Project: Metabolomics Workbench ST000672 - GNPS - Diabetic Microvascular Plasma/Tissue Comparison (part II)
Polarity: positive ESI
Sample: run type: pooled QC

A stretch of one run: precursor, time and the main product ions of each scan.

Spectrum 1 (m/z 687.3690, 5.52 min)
strong (>30%): 184.076
medium (5-30%): 669.518

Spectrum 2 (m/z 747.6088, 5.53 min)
strong (>30%): 689.557 747.602 184.074
weak (<5%): 729.590 671.529

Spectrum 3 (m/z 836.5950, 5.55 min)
strong (>30%): 778.534 836.605
medium (5-30%): 184.073 818.605 695.502
weak (<5%): 429.373 165.091 651.540 776.040

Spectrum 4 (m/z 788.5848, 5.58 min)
strong (>30%): 730.534
medium (5-30%): 184.072
weak (<5%): 729.445 605.456 770.597 780.555 701.552 754.544

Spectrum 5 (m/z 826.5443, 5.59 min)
strong (>30%): 808.583
medium (5-30%): 184.073 767.461 643.465

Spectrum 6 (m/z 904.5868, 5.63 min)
strong (>30%): 627.532
medium (5-30%): 904.584 887.561 341.304

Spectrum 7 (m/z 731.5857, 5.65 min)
strong (>30%): 184.073 185.076
medium (5-30%): 729.204 125.000
weak (<5%): 86.098 469.312

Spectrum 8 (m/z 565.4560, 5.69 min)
strong (>30%): 489.398 59.064 429.373 489.376
medium (5-30%): 487.414 177.086
weak (<5%): 429.390

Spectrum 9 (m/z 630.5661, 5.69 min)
strong (>30%): 613.539 493.497 630.564 475.483 595.529
medium (5-30%): 521.490 577.514 457.472 369.347 195.173 223.206 279.260 531.416 395.395 493.528
weak (<5%): 423.415 349.343 343.322 149.131 595.561 297.279 395.382 213.180 339.329 177.161 311.289 289.290 269.243

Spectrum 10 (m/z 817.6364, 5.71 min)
strong (>30%): 730.534
medium (5-30%): 184.073 759.564
weak (<5%): 758.573 799.665

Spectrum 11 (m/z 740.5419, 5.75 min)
strong (>30%): 740.531 599.496
medium (5-30%): 725.550 184.074 703.572
weak (<5%): 666.473 598.495 681.510 723.522 705.522 723.560 542.486 350.340 557.460 726.558 681.435 535.454 313.271 704.588 557.514 312.262 730.571 719.456 557.439 135.113 186.076 502.322 726.520

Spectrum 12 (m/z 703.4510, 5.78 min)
strong (>30%): 184.073
medium (5-30%): 685.563 125.000 701.329
weak (<5%): 86.098 166.063 184.962 502.494 626.489 264.268

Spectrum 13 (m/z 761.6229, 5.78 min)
strong (>30%): 703.574 184.073
weak (<5%): 756.558 185.075 685.560

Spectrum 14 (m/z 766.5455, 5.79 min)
strong (>30%): 766.534
medium (5-30%): 577.523 184.074 625.521 757.560
weak (<5%): 759.540 758.573 756.552 752.529 758.546 726.542 757.519 749.538 265.253 707.468 749.513 730.529 726.574 583.474 703.550 703.597 185.083 725.538 723.483 311.242 666.480 607.519 377.291

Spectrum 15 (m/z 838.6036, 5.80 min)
strong (>30%): 780.553
medium (5-30%): 838.604 184.073 653.541
weak (<5%): 820.612 652.536

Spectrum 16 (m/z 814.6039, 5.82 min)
strong (>30%): 756.549
medium (5-30%): 184.072
weak (<5%): 629.537 631.474 796.613 755.469

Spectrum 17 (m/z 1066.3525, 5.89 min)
strong (>30%): 703.574 1066.346 725.551 704.575 726.561
medium (5-30%): 184.074 667.483 666.473 705.571 727.570
weak (<5%): 542.476 806.555 198.161 715.058 714.570 685.561 543.490 893.364 806.599 705.602 197.161 891.313 781.551 779.516

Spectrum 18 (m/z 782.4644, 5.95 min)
strong (>30%): 184.073
medium (5-30%): 780.073 125.000 520.338
weak (<5%): 502.328 184.962 86.098 185.074 599.503 185.168 184.856 166.063

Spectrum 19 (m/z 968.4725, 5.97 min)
strong (>30%): 968.472 951.526 869.367
medium (5-30%): 782.582 353.030 775.054 783.575
weak (<5%): 783.553 184.070 910.708 773.079 726.560 503.336 801.551 785.571 762.541 293.006 502.308 785.589 775.546 766.821 744.550 869.321 502.348

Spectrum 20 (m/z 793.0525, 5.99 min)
strong (>30%): 184.072 370.355 782.568 706.538 369.351 371.357 405.390
medium (5-30%): 404.388 780.543 775.538 406.383 502.318 652.542 775.043 599.492 604.554 787.558 778.528 455.181 621.487 783.555 791.044 387.370 624.516 502.337 603.525 623.505 793.064

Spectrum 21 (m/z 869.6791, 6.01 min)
strong (>30%): 782.567
medium (5-30%): 184.073 869.672
weak (<5%): 751.285 809.578 791.326 633.219

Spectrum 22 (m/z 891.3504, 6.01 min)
strong (>30%): 891.351
medium (5-30%): 833.586
weak (<5%): 184.072 808.581 873.650 832.606 874.399 806.569 804.537 807.558 873.686 807.590 631.541

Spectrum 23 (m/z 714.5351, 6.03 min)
strong (>30%): 573.486
medium (5-30%): 184.073
weak (<5%): 571.653 313.273 703.567

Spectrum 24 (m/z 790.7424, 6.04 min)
strong (>30%): 732.551 369.352 184.073 649.518 404.390
medium (5-30%): 782.567
weak (<5%): 703.577 788.040 607.466 780.551 605.540 502.326 731.480 386.376 757.562 752.586 731.460 703.536 568.494 730.215 756.572

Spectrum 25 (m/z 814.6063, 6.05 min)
strong (>30%): 756.552
medium (5-30%): 184.072 673.520 629.546 806.564
weak (<5%): 796.602 631.517

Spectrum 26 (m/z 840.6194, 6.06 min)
strong (>30%): 782.567
medium (5-30%): 840.619 184.073

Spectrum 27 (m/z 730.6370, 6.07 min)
strong (>30%): 184.073
medium (5-30%): 185.076 712.582
weak (<5%): 125.000 728.259 86.098

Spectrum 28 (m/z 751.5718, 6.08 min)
strong (>30%): 751.568
medium (5-30%): 692.495 568.505
weak (<5%): 579.528 184.074 749.173

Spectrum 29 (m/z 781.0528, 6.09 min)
strong (>30%): 184.074
medium (5-30%): 185.076 722.477
weak (<5%): 597.485 598.485 721.470 758.570 779.066 125.000 781.055 755.527 778.069 86.099 756.549 732.555 733.547 146.984

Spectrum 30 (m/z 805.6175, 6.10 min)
strong (>30%): 184.073 746.474 622.486
medium (5-30%): 782.564 621.485 745.481 783.570 600.510
weak (<5%): 769.475 645.489

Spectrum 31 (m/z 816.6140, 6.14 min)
strong (>30%): 758.567 808.573 807.566 184.072 809.581 806.565
weak (<5%): 733.555 810.581 185.077 782.560 783.559 729.586 124.998

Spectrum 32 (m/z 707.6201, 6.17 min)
strong (>30%): 184.073
medium (5-30%): 185.076 186.078
weak (<5%): 125.000

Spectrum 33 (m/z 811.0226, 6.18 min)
strong (>30%): 184.073 185.075
medium (5-30%): 186.077
weak (<5%): 124.999 808.010

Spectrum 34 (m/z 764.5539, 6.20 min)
strong (>30%): 623.501
medium (5-30%): 184.073 579.535
weak (<5%): 313.274

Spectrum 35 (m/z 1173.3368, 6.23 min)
strong (>30%): 782.565
medium (5-30%): 783.569 758.565 806.565 184.073 1173.342 804.547 780.541
weak (<5%): 759.569 805.567 805.538 781.568 781.534 782.433 807.552 784.580 796.568 760.573

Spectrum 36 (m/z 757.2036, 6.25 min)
strong (>30%): 184.073
medium (5-30%): 185.076
weak (<5%): 502.318 755.134

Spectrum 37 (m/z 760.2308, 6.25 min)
strong (>30%): 184.072 185.075
medium (5-30%): 186.077 758.145 124.999
weak (<5%): 86.098 497.342

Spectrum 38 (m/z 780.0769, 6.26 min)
strong (>30%): 759.569 758.563 184.073 760.573 721.476
medium (5-30%): 597.482 575.501 185.075
weak (<5%): 761.575 146.981

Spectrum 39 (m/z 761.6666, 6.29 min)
strong (>30%): 184.073 185.076 186.078
medium (5-30%): 759.141 187.080
weak (<5%): 125.000

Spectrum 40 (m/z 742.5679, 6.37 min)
strong (>30%): 601.512
medium (5-30%): 184.073 600.503
weak (<5%): 599.503 314.276 313.274 315.280

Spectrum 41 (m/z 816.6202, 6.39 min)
strong (>30%): 758.564 184.073
medium (5-30%): 808.582
weak (<5%): 675.534 784.582 631.568

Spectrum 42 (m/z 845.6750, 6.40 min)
strong (>30%): 758.566
medium (5-30%): 184.072
weak (<5%): 787.592

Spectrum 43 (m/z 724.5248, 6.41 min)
strong (>30%): 724.524 583.505
medium (5-30%): 337.274 388.263 335.259 361.276
weak (<5%): 390.280 364.258 460.281 575.508 292.300 484.281 706.524 458.286 85.102 184.073 386.245 290.291 575.483 460.259 339.293 706.491

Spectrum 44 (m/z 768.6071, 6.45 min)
strong (>30%): 627.525 184.073
medium (5-30%): 626.518 625.518 185.076
weak (<5%): 340.293 339.291 341.296 186.078 759.574

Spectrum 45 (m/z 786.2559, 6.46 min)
strong (>30%): 184.073 185.076
medium (5-30%): 186.077 784.077 125.000
weak (<5%): 86.098

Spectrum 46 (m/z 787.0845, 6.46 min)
strong (>30%): 184.073 185.076
medium (5-30%): 186.078
weak (<5%): 124.999 86.098 784.073 784.576

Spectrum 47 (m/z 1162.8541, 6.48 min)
strong (>30%): 784.584 758.564
medium (5-30%): 759.570 1162.843 184.073 808.581 785.561 782.570 783.568 806.558
weak (<5%): 786.613 807.563 783.534 785.589 760.557 784.650 809.593 780.537 731.574 806.605 756.552 747.566 796.575 732.596

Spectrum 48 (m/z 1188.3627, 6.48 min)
strong (>30%): 784.581 808.578
medium (5-30%): 785.588 806.567 1188.357 807.569 809.588 184.072 786.591
weak (<5%): 782.574 834.592 758.569 787.604 747.490 772.587 810.587 783.579 748.482 773.600 760.574

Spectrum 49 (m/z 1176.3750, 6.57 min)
strong (>30%): 784.582
medium (5-30%): 785.585 184.073 808.575 766.575 758.570 767.581 760.578
weak (<5%): 768.582 807.557 782.565 809.582 810.585 806.559 773.582 796.595 786.594 761.583 783.571 772.579 759.558 782.052 766.539 780.542 748.530 767.603 758.534 793.578

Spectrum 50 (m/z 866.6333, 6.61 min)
strong (>30%): 808.580 866.636
medium (5-30%): 184.072 848.654
weak (<5%): 766.579 766.658 768.651 767.574 783.565 766.550 806.002

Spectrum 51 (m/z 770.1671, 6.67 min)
strong (>30%): 184.073
medium (5-30%): 185.076 186.077
weak (<5%): 768.140 125.000 629.545 761.585
